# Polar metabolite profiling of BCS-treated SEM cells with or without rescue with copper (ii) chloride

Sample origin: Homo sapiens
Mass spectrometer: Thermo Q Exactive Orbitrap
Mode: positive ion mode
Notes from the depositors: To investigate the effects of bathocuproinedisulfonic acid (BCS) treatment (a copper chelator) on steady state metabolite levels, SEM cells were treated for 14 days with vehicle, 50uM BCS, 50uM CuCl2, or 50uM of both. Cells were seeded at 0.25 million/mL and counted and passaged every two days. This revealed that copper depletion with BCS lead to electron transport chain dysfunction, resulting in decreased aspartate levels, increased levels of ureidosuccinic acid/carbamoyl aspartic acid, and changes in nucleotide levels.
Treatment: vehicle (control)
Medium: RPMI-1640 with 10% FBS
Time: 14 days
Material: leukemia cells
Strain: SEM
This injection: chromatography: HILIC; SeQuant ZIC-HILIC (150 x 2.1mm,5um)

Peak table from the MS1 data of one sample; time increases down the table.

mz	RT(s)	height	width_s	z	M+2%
172.097	1167	6.5e4	66	-	-
185.117	1167	6.2e4	60	-	-
169.086	1168	7.5e4	72	-	-
250.897	1168	6.2e4	28	-	-
88.076	1171	7.4e5	70	-	-
130.086	1179	6.5e4	63	-	-
322.831	1182	2.0e5	15	-	-
388.803	1182	9.7e4	16	-	-
266.865	1184	3.3e5	16	-	-
234.923	1184	7.0e4	19	-	-
394.845	1184	6.1e4	26	-	-
306.857	1185	1.6e5	16	-	-
406.850	1185	6.3e4	19	-	-
290.918	1187	6.6e4	23	-	-
372.828	1187	6.4e4	16	-	-
312.899	1188	1.2e5	22	-	-
202.918	1188	7.3e4	20	-	-
250.891	1190	2.0e5	19	-	-
184.920	1190	1.4e5	22	-	-
454.813	1190	6.9e4	20	-	-
290.884	1191	1.2e5	17	-	-
198.001	1193	2.5e5	25	-	-
130.050	1193	1.2e5	69	-	-
274.910	1193	7.2e4	12	-	-
172.116	1193	6.4e4	67	-	-
144.138	1194	1.2e5	78	-	-
239.148	1194	7.4e4	73	-	-
102.091	1194	6.2e4	66	-	-
239.139	1196	2.4e5	64	-	-
390.876	1196	1.4e5	19	1	-
183.101	1196	6.3e4	67	-	-
140.972	1196	6.1e4	17	-	-
89.107	1198	4.4e5	31	-	-
234.077	1198	2.4e5	16	-	-
214.091	1198	2.2e5	66	-	-
374.902	1198	2.1e5	12	-	-
257.968	1198	7.7e4	14	-	-
137.050	1198	7.5e4	40	-	-
157.122	1198	6.4e4	69	-	-
104.071	1199	1.8e5	69	-	-
274.944	1199	1.1e5	14	-	-
241.154	1199	8.3e4	45	-	-
383.216	1199	6.6e4	48	-	-
1062.647	1706	6.2e4	31	-	-
1060.640	1708	1.6e5	34	-	-
1061.644	1711	1.6e5	31	-	-
1043.612	1711	7.3e4	31	-	-
1044.615	1714	6.4e4	32	-	-
